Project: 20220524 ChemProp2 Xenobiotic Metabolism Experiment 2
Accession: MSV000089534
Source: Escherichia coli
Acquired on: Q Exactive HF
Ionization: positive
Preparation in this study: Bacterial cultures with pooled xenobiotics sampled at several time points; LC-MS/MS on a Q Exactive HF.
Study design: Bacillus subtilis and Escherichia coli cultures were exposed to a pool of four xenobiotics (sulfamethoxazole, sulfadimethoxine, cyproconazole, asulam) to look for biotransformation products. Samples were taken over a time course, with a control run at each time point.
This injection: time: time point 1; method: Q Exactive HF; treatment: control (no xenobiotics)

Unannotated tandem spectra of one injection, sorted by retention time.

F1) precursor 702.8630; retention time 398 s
```text
84.0918 220
89.0599 498
90.9771 6030
95.0070 219
132.9032 206
158.9640 5903
226.9267 518
226.9513 10000
226.9746 240
303.3125 340
303.3458 334
362.9267 441
653.9923 218
```

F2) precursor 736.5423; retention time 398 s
```text
57.0705 1278
74.0970 10000
147.9681 254
189.1792 272
217.9383 280
303.3120 627
303.3474 538
327.0782 447
383.1393 367
439.2026 790
495.2611 1086
551.3258 518
605.6783 309
721.0148 342
```

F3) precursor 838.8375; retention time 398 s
```text
90.9771 4822
158.9639 4929
225.8368 411
226.9512 10000
294.9396 580
303.3336 1196
362.9252 1554
570.6107 384
617.6421 416
721.2393 596
777.9608 379
```

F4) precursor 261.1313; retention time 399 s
```text
76.8728 326
135.0027 662
136.0756 589
217.9737 2290
218.0010 1722
261.1304 10000
```

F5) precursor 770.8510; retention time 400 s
```text
90.9770 5796
104.1069 466
158.9641 5664
226.9512 10000
303.3209 656
362.9251 1021
405.3288 283
```

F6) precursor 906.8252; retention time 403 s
```text
78.0604 495
90.9771 5000
158.9641 5371
226.9511 10000
259.3031 501
294.9411 548
303.3355 1361
324.9305 508
362.9262 2322
430.9141 963
474.8095 560
720.8657 613
```

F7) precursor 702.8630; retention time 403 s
```text
89.0601 391
90.9771 7192
158.9640 5942
226.9514 10000
294.9355 339
303.3383 351
362.9257 586
414.1799 242
506.0623 220
```

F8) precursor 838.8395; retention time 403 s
```text
69.0589 361
90.9771 4668
103.9109 361
158.9638 4756
187.1786 335
212.2131 341
224.8904 682
224.9142 641
226.9516 10000
248.2005 327
257.9232 388
271.7083 361
294.9361 362
324.7913 361
362.9256 1506
430.9108 460
820.2863 461
```

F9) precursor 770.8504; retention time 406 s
```text
65.0623 247
74.0969 281
90.9771 6206
158.9640 5957
226.9514 10000
303.3235 732
340.8824 255
362.9266 751
```

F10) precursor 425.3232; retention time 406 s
```text
50.4839 304
70.1532 365
79.7254 320
174.3795 347
184.6209 367
218.5287 1437
218.5558 2264
299.6133 389
303.3243 525
379.3199 885
425.3234 10000
```

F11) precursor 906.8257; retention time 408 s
```text
90.9771 4495
158.9641 5146
226.9514 10000
303.3117 1161
362.9264 1902
430.9115 1038
467.7160 474
578.4370 494
721.1758 566
```

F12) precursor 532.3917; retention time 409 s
```text
57.0704 1274
74.0970 10000
303.3286 539
321.3508 274
```

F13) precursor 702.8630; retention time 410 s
```text
72.9736 206
89.0604 317
90.9770 6831
158.9639 6001
226.9514 10000
303.3255 413
362.9249 487
```

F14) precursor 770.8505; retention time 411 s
```text
90.9771 5903
158.9640 5371
224.9220 495
226.9513 10000
238.1282 234
294.9384 420
362.9253 891
```

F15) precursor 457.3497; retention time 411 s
```text
92.0632 510
184.8887 2126
185.0278 515
303.3381 542
438.3454 504
457.3513 10000
```

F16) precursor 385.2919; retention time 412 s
```text
80.8877 576
224.9181 1830
385.2921 10000
```

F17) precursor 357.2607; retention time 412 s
```text
68.9956 266
217.9722 1326
217.9990 1870
241.9221 333
303.3157 527
303.3503 256
357.2604 10000
```

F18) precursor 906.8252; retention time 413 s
```text
90.9771 4468
158.9638 4829
224.9130 1013
226.9512 10000
335.6923 420
362.9257 2172
430.9124 689
491.2316 400
```

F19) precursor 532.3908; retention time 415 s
```text
57.0705 1382
74.0970 10000
75.9580 410
90.9764 419
116.0772 434
134.0821 412
303.3215 590
421.8703 545
532.3884 1749
```

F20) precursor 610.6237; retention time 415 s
```text
55.9912 404
57.0706 452
74.0968 2330
91.0576 541
161.1613 408
218.0810 5234
281.2949 2371
282.2788 10000
299.3066 2886
303.3442 541
310.3098 567
537.5298 706
```

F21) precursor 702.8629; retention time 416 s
```text
90.9770 6128
158.9640 5845
226.9511 10000
294.9371 217
303.3135 336
303.3462 228
362.9236 372
```

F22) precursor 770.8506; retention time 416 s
```text
90.9771 6299
104.1071 424
158.9640 6235
224.9081 475
224.9298 431
226.9511 10000
323.2380 326
334.3472 307
362.9234 1051
553.7026 249
```

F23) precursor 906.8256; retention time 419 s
```text
88.9176 338
90.9770 4324
158.9639 5029
203.0682 314
224.9112 878
226.9263 662
226.9513 10000
230.0135 312
362.9263 1549
430.9124 1041
635.9567 371
```

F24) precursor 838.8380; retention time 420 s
```text
90.9770 4229
158.9640 5273
179.8728 242
226.9514 10000
260.3054 277
294.9384 702
303.3170 660
317.6871 306
362.9255 1455
430.9120 401
721.1564 312
```

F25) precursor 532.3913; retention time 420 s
```text
56.0807 456
57.0705 1033
74.0970 10000
98.1116 572
108.0949 480
396.6556 558
532.3870 1874
```

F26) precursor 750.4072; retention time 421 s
```text
57.0703 260
77.9873 279
80.9481 810
90.9768 809
147.1168 377
158.1070 224
158.9639 635
216.9220 1362
226.9507 735
303.3111 231
303.3456 447
331.1446 496
333.0667 249
471.1477 463
487.1761 522
614.1519 216
637.2830 262
653.3156 516
693.3481 2163
709.3795 10000
720.3222 282
750.4167 468
```

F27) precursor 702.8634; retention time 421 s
```text
89.0602 236
90.9771 7295
158.9640 5771
226.9512 10000
294.9390 220
303.3202 303
362.9279 548
```

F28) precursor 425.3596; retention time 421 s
```text
64.9083 351
219.0652 2837
219.0922 1050
237.9082 385
262.8854 426
263.0992 391
303.3260 533
388.3915 484
390.9709 417
425.3608 10000
```

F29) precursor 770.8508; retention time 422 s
```text
90.9771 6953
104.1075 278
158.9640 6274
226.9513 10000
294.9352 467
303.3236 253
362.9248 971
651.1970 246
```

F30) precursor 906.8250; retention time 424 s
```text
66.0613 358
90.9771 4058
158.9643 5371
224.9022 387
224.9213 417
226.9516 10000
294.9394 625
362.9268 2289
430.9121 1024
491.5806 362
```
